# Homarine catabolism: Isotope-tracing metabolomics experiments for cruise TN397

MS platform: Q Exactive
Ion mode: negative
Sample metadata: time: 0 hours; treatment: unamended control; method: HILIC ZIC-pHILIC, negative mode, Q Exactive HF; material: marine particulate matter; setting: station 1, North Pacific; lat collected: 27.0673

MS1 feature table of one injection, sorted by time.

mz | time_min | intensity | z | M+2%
131.0452 | 11.50 | 1.0e5 | - | -
243.0991 | 11.50 | 7.8e4 | - | -
227.0575 | 11.50 | 4.7e4 | - | -
82.9599 | 11.52 | 5.8e4 | - | -
61.0174 | 11.54 | 4.0e5 | - | -
95.0604 | 11.54 | 5.3e4 | - | -
219.0509 | 11.55 | 1.3e5 | - | -
61.0358 | 11.55 | 1.3e5 | - | -
61.0048 | 11.57 | 7.4e4 | - | -
215.0328 | 11.57 | 5.1e4 | - | -
96.0193 | 11.57 | 4.9e4 | - | -
193.0727 | 11.57 | 4.6e4 | - | -
90.9702 | 11.58 | 5.5e5 | - | -
214.0807 | 11.58 | 8.3e4 | - | -
171.0058 | 11.60 | 9.4e4 | - | -
228.0699 | 11.60 | 5.2e4 | - | -
117.9277 | 11.60 | 4.5e4 | - | -
318.0963 | 11.61 | 1.0e5 | - | -
132.9834 | 11.61 | 7.2e4 | - | -
143.0344 | 11.61 | 5.9e4 | - | -
78.9657 | 11.63 | 7.5e4 | - | -
141.0007 | 11.63 | 7.5e4 | - | -
99.0440 | 11.63 | 6.2e4 | - | -
313.9315 | 11.63 | 5.0e4 | - | -
63.9995 | 11.64 | 9.5e4 | - | -
212.9375 | 11.64 | 7.1e4 | - | -
210.0783 | 11.64 | 5.3e4 | - | -
156.0560 | 11.64 | 5.0e4 | - | -
88.0029 | 11.66 | 1.5e5 | - | -
155.9462 | 11.66 | 1.2e5 | - | -
130.9564 | 11.66 | 1.0e5 | - | -
148.9610 | 11.66 | 6.9e4 | - | -
234.9214 | 11.66 | 6.4e4 | - | -
112.0142 | 11.66 | 5.9e4 | - | -
66.0085 | 11.67 | 3.9e5 | - | -
71.0127 | 11.67 | 3.7e5 | - | -
86.0236 | 11.67 | 2.8e5 | - | -
122.0350 | 11.67 | 2.8e5 | - | -
84.0192 | 11.67 | 1.5e5 | - | -
194.9395 | 11.67 | 1.1e5 | - | -
94.0035 | 11.67 | 8.3e4 | - | -
174.9615 | 11.67 | 6.8e4 | - | -
80.0107 | 11.67 | 5.6e4 | - | -
61.0014 | 11.69 | 5.1e5 | - | -
61.1154 | 11.69 | 2.6e5 | - | -
156.9432 | 11.69 | 1.2e5 | - | -
61.0270 | 11.69 | 1.2e5 | - | -
233.9243 | 11.69 | 1.1e5 | - | -
170.9963 | 11.69 | 6.4e4 | - | -
211.9312 | 11.69 | 5.5e4 | - | -
210.9315 | 11.70 | 5.0e5 | - | -
310.9025 | 11.70 | 3.6e5 | - | -
174.9542 | 11.70 | 2.9e5 | - | -
96.9837 | 11.70 | 2.1e5 | - | -
134.9597 | 11.70 | 1.9e5 | - | -
288.9093 | 11.70 | 1.6e5 | - | -
215.0740 | 11.70 | 9.9e4 | - | -
311.9019 | 11.70 | 9.1e4 | - | -
364.8896 | 11.70 | 9.0e4 | - | -
129.0548 | 11.70 | 8.6e4 | - | -
287.9119 | 11.70 | 6.8e4 | - | -
150.9374 | 11.70 | 6.2e4 | - | -
370.8692 | 11.70 | 5.3e4 | - | -
134.9723 | 11.70 | 5.1e4 | - | -
173.9569 | 11.72 | 4.1e5 | - | -
286.9124 | 11.72 | 3.6e5 | - | -
292.8919 | 11.72 | 1.9e5 | - | -
157.1227 | 11.72 | 1.4e5 | - | -
117.0911 | 11.72 | 4.4e4 | - | -
104.0343 | 11.74 | 1.7e5 | - | -
174.8892 | 11.74 | 1.1e5 | - | -
77.9685 | 11.74 | 8.2e4 | - | -
152.9704 | 11.74 | 5.4e4 | - | -
61.0174 | 11.77 | 3.6e5 | - | -
147.0292 | 11.77 | 1.5e5 | - | -
87.0076 | 11.78 | 1.6e5 | - | -
209.9339 | 11.78 | 1.4e5 | - | -
214.0484 | 11.78 | 1.0e5 | - | -
183.0671 | 11.78 | 7.1e4 | - | -
61.9960 | 11.80 | 5.2e5 | - | -
235.9536 | 11.80 | 1.1e5 | - | -
94.9308 | 11.80 | 7.3e4 | - | -
226.8691 | 11.80 | 4.6e4 | - | -
135.9442 | 11.81 | 4.7e5 | - | -
61.0095 | 11.81 | 5.1e4 | - | -
194.9056 | 11.83 | 1.6e5 | - | -
178.0616 | 11.83 | 4.6e4 | - | -
116.9275 | 11.84 | 2.4e5 | - | -
346.0563 | 11.84 | 1.2e5 | - | -
211.0375 | 11.84 | 7.5e4 | - | -
126.0299 | 11.84 | 5.6e4 | - | -
313.9316 | 11.84 | 4.9e4 | - | -
228.0700 | 11.84 | 4.5e4 | - | -
228.0891 | 11.87 | 4.4e4 | - | -
174.0667 | 11.89 | 5.8e4 | - | -
225.0893 | 11.89 | 4.7e4 | - | -
203.0933 | 11.89 | 4.4e4 | - | -
204.0887 | 11.90 | 4.3e4 | - | -
76.9869 | 11.92 | 3.0e5 | - | -
99.0189 | 11.92 | 2.3e5 | - | -
61.0017 | 11.92 | 2.0e5 | - | -
137.9397 | 11.92 | 1.9e5 | - | -
114.0186 | 11.92 | 1.3e5 | - | -
80.0243 | 11.92 | 4.9e4 | - | -
115.0139 | 11.92 | 4.7e4 | - | -
122.0349 | 11.94 | 2.8e5 | - | -
237.1245 | 11.94 | 1.1e5 | - | -
132.0194 | 11.94 | 4.4e4 | - | -
188.0565 | 11.95 | 7.7e4 | - | -
115.0503 | 11.95 | 4.3e4 | - | -
90.9702 | 12.00 | 5.1e5 | - | -
61.0019 | 12.01 | 1.6e5 | - | -
132.9934 | 12.03 | 6.5e4 | - | -
61.9982 | 12.04 | 1.1e5 | - | -
61.0269 | 12.04 | 9.6e4 | - | -
61.0173 | 12.06 | 4.4e5 | - | -
105.0448 | 12.07 | 5.2e5 | - | -
131.0355 | 12.07 | 4.8e5 | - | -
134.0351 | 12.07 | 4.8e5 | - | -
121.0510 | 12.07 | 4.4e5 | - | -
107.0433 | 12.07 | 3.9e5 | - | -
118.0401 | 12.07 | 3.9e5 | - | -
122.0350 | 12.07 | 3.8e5 | - | -
76.9869 | 12.07 | 2.5e5 | - | -
186.0780 | 12.07 | 2.1e5 | - | -
173.0826 | 12.07 | 1.6e5 | - | -
152.0458 | 12.07 | 1.3e5 | - | -
160.0509 | 12.07 | 1.2e5 | - | -
119.0604 | 12.07 | 1.2e5 | - | -
139.0505 | 12.07 | 1.1e5 | - | -
107.0369 | 12.07 | 7.9e4 | - | -
61.0271 | 12.07 | 7.7e4 | - | -
151.0617 | 12.07 | 7.5e4 | - | -
178.0617 | 12.07 | 7.3e4 | - | -
164.0823 | 12.07 | 7.1e4 | - | -
201.0779 | 12.07 | 6.5e4 | - | -
137.0460 | 12.07 | 6.1e4 | - | -
174.0667 | 12.07 | 5.8e4 | - | -
239.1060 | 12.07 | 5.8e4 | - | -
142.0402 | 12.07 | 5.3e4 | - | -
179.0569 | 12.07 | 5.2e4 | - | -
94.0400 | 12.07 | 5.1e4 | - | -
193.0726 | 12.07 | 5.0e4 | - | -
174.0778 | 12.07 | 4.8e4 | - | -
320.0114 | 12.09 | 1.4e5 | - | -
202.0032 | 12.09 | 6.8e4 | - | -
135.9701 | 12.09 | 6.7e4 | - | -
93.0003 | 12.09 | 4.9e4 | - | -
186.0254 | 12.11 | 1.1e5 | - | -
61.0362 | 12.11 | 7.3e4 | - | -
84.0444 | 12.11 | 4.5e4 | - | -
99.0077 | 12.12 | 4.3e4 | - | -
61.0014 | 12.14 | 3.1e5 | - | -
194.9966 | 12.14 | 1.2e5 | - | -
315.0693 | 12.14 | 5.2e4 | - | -
168.0272 | 12.15 | 1.5e5 | - | -
377.0860 | 12.15 | 1.1e5 | - | -
99.0440 | 12.15 | 4.9e4 | - | -
181.0137 | 12.17 | 1.1e5 | - | -
341.1093 | 12.18 | 3.6e5 | 1 | -
115.0058 | 12.18 | 4.6e4 | - | -
214.0810 | 12.20 | 9.1e4 | - | -
249.9703 | 12.21 | 1.1e5 | - | -
140.0457 | 12.21 | 8.4e4 | - | -
81.0447 | 12.23 | 4.5e5 | - | -
66.0085 | 12.23 | 3.7e5 | - | -
95.0240 | 12.23 | 3.3e5 | - | -
143.0345 | 12.23 | 6.7e4 | - | -
78.9657 | 12.23 | 5.2e4 | - | -
177.0409 | 12.23 | 4.8e4 | - | -
61.0166 | 12.25 | 5.0e5 | - | -
120.0193 | 12.25 | 9.3e4 | - | -
92.9588 | 12.25 | 6.8e4 | - | -
61.0267 | 12.26 | 6.9e4 | - | -
191.0566 | 12.28 | 6.7e4 | - | -
194.9394 | 12.28 | 6.0e4 | - | -
125.0711 | 12.28 | 4.3e4 | - | -
122.0350 | 12.29 | 3.7e5 | - | -
79.0290 | 12.29 | 7.0e4 | - | -
167.0570 | 12.29 | 5.1e4 | - | -
154.0614 | 12.29 | 4.6e4 | - | -
212.9377 | 12.31 | 6.2e4 | - | -
288.9092 | 12.31 | 6.1e4 | - | -
171.1384 | 12.31 | 4.8e4 | - | -
131.0817 | 12.34 | 9.1e4 | - | -
61.0040 | 12.36 | 1.3e5 | - | -
117.0911 | 12.36 | 6.1e4 | - | -
174.0877 | 12.36 | 4.6e4 | - | -
88.0393 | 12.43 | 2.1e5 | - | -
93.0447 | 12.43 | 5.7e4 | - | -
112.0142 | 12.43 | 5.2e4 | - | -
156.0560 | 12.43 | 5.0e4 | - | -
203.0934 | 12.43 | 4.9e4 | - | -
187.0243 | 12.45 | 6.2e4 | - | -
161.0455 | 12.46 | 1.7e5 | - | -
91.0390 | 12.46 | 8.4e4 | - | -
172.0097 | 12.46 | 6.2e4 | - | -
154.0114 | 12.46 | 5.2e4 | - | -
61.0271 | 12.48 | 8.1e4 | - | -
183.0671 | 12.48 | 6.8e4 | - | -
